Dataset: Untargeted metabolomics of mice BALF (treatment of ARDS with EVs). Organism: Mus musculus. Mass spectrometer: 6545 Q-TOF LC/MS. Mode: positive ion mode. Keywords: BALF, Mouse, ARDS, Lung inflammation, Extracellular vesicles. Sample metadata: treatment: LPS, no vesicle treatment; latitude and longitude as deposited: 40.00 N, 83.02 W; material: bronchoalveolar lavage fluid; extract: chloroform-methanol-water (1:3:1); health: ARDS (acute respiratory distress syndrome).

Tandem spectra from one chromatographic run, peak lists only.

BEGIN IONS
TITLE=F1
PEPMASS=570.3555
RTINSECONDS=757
221.139 1
265.160 1
280.180 2
301.939 1
353.216 2
361.264 1
418.255 2
432.263 1
541.008 1
549.998 1
564.679 2
564.970 1
565.015 7
570.354 100
END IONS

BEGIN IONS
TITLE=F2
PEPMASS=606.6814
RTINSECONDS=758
133.087 2
177.113 1
210.116 1
219.117 1
328.171 1
336.873 2
365.151 1
380.189 1
491.272 1
497.945 1
587.008 3
593.020 1
603.495 1
606.682 100
END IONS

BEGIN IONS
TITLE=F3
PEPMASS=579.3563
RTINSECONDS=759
89.061 2
117.093 1
133.086 2
177.108 2
199.124 2
221.140 2
235.819 2
243.151 3
265.166 3
309.194 1
310.197 1
353.214 2
511.887 1
579.356 100
END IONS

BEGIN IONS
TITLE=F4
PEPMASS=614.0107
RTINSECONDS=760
102.069 3
133.087 2
178.113 1
182.196 1
265.165 1
585.028 2
594.036 2
594.367 3
608.033 1
608.707 1
608.739 1
609.004 1
609.347 1
614.008 100
END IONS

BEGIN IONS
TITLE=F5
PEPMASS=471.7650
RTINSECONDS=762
221.141 3
243.119 2
243.149 2
287.175 2
300.196 3
344.224 2
384.231 2
456.779 5
457.016 4
457.041 3
467.789 20
468.042 7
468.301 2
471.765 100
END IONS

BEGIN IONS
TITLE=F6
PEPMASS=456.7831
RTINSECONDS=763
89.058 2
133.087 1
177.115 4
199.126 6
221.139 4
243.153 8
265.167 5
279.848 3
309.191 1
331.206 1
397.243 2
418.794 2
434.024 1
456.784 100
END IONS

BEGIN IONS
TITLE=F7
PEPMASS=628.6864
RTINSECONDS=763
123.064 2
269.163 1
598.238 1
600.545 1
608.701 3
609.017 2
609.042 2
609.343 1
612.981 2
621.083 2
623.374 3
623.481 2
625.374 1
628.686 100
END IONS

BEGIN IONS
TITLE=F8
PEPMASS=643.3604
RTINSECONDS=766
89.060 1
133.083 1
232.134 2
338.863 1
515.825 2
550.201 1
600.855 2
604.775 1
623.373 4
623.580 2
623.687 2
623.721 2
630.678 1
643.358 100
END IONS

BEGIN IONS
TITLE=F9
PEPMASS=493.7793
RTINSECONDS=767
131.061 1
221.143 2
228.783 2
233.791 2
302.165 1
302.913 1
468.533 2
478.779 2
479.050 3
479.295 4
488.779 2
489.804 5
490.049 4
493.778 100
END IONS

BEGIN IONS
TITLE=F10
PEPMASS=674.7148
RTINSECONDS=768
549.479 1
584.020 1
639.043 1
653.032 1
657.359 1
660.381 1
667.366 1
674.715 100
END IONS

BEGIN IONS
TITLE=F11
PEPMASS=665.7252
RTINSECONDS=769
89.060 3
133.087 6
177.112 2
566.460 2
597.886 2
603.130 1
644.014 1
645.374 3
646.048 3
646.374 1
650.688 3
651.028 2
663.108 2
665.726 100
END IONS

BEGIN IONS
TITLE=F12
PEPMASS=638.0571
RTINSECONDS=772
67.015 1
87.045 1
89.060 1
102.067 1
133.085 1
265.168 1
353.723 1
382.904 1
396.227 1
404.257 1
476.718 1
507.314 2
529.322 2
638.056 100
END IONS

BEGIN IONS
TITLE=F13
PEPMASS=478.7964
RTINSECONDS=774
133.085 3
168.109 3
221.139 3
243.154 3
265.164 5
280.179 4
287.687 4
323.867 5
367.893 2
388.700 4
395.220 3
397.245 3
470.305 2
478.797 100
END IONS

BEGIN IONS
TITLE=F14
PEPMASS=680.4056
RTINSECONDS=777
181.101 2
207.135 4
277.159 3
504.274 2
557.319 2
598.888 5
636.387 2
649.090 5
660.063 3
673.054 5
675.061 2
676.866 4
677.489 5
680.406 100
END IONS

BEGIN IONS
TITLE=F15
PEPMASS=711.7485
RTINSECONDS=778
89.059 2
232.126 2
298.168 2
485.803 1
514.954 2
529.834 1
544.334 2
617.349 1
676.397 1
688.826 2
689.402 1
696.375 4
697.370 1
711.750 100
END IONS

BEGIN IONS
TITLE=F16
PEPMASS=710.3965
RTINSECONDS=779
276.159 11
300.024 15
317.703 15
652.971 16
662.079 15
669.075 16
693.882 17
694.712 100
695.041 39
695.382 21
699.075 14
706.719 16
707.859 15
708.094 14
END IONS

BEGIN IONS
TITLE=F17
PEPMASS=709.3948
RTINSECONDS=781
219.106 2
263.137 2
350.176 2
586.674 2
687.715 4
689.416 3
694.714 4
695.036 4
699.658 4
699.790 5
699.871 2
703.055 2
707.701 4
709.399 100
END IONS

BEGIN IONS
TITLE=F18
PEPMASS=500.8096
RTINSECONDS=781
133.086 5
155.097 3
177.112 3
198.994 2
221.139 6
243.153 4
265.165 6
279.842 4
287.177 2
309.188 5
353.218 2
397.746 2
485.293 3
500.807 100
END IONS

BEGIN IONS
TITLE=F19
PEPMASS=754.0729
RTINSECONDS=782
656.032 2
683.980 2
688.052 2
732.409 3
738.618 2
738.738 6
739.057 5
739.402 5
739.432 3
745.288 2
749.752 4
751.432 2
751.620 3
754.079 100
END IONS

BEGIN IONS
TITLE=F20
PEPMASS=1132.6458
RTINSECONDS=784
944.011 1
1017.065 1
1070.894 1
1095.839 1
1130.286 1
1132.653 100
END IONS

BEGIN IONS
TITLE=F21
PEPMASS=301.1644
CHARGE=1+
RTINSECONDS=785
74.931 4
74.944 1
229.142 24
229.261 1
238.929 5
250.905 7
251.216 1
262.971 1
264.921 1
268.917 4
268.947 9
273.133 6
282.937 2
301.165 100
END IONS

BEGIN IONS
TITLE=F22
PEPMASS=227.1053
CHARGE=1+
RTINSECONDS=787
84.960 100
109.104 17
124.989 47
137.063 38
148.956 29
165.021 27
166.990 19
167.018 24
176.985 17
180.980 52
194.932 84
195.073 23
197.032 35
202.891 34
END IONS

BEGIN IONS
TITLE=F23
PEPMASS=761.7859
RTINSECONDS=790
89.057 2
199.125 2
211.094 2
221.111 2
694.133 2
714.760 3
728.941 2
740.747 2
741.458 3
752.616 4
755.458 3
755.738 4
757.228 4
761.783 100
END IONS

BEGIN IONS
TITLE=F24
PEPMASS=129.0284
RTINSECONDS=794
69.069 4
84.961 7
97.005 25
101.007 4
109.025 6
115.020 8
129.031 100
END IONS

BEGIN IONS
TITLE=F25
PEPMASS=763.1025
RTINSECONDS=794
125.062 4
177.115 3
501.194 2
510.317 2
652.656 2
728.245 1
735.005 3
739.353 2
739.593 1
742.480 5
756.846 5
758.017 2
759.545 5
763.103 100
END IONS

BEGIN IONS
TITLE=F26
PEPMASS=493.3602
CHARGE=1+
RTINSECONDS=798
89.060 23
102.068 7
111.972 6
133.086 10
134.095 4
165.054 4
177.112 9
192.066 3
209.165 4
250.179 67
266.173 100
267.171 9
477.962 5
484.655 5
END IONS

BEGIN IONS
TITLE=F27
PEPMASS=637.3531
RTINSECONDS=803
409.112 5
409.165 42
410.167 67
425.122 5
433.753 6
434.121 3
604.940 5
624.284 9
625.840 3
633.155 9
637.360 100
END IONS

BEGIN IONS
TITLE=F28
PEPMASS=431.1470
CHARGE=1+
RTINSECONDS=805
105.069 100
106.075 13
121.066 57
147.004 14
155.007 16
159.121 15
161.013 23
165.031 15
183.041 60
191.029 19
209.059 16
225.050 35
239.064 69
414.187 16
END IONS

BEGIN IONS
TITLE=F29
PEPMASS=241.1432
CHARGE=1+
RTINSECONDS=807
69.071 14
81.031 6
81.067 15
95.051 11
110.036 44
189.944 7
190.940 43
204.902 9
204.945 15
209.015 7
222.917 17
222.977 8
223.916 11
241.142 100
END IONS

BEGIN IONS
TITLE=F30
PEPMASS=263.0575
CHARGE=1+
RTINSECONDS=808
84.961 100
93.069 28
121.064 28
140.116 32
156.888 8
182.964 16
186.896 10
186.989 23
199.112 17
212.926 22
213.012 11
217.096 43
226.912 49
244.997 10
END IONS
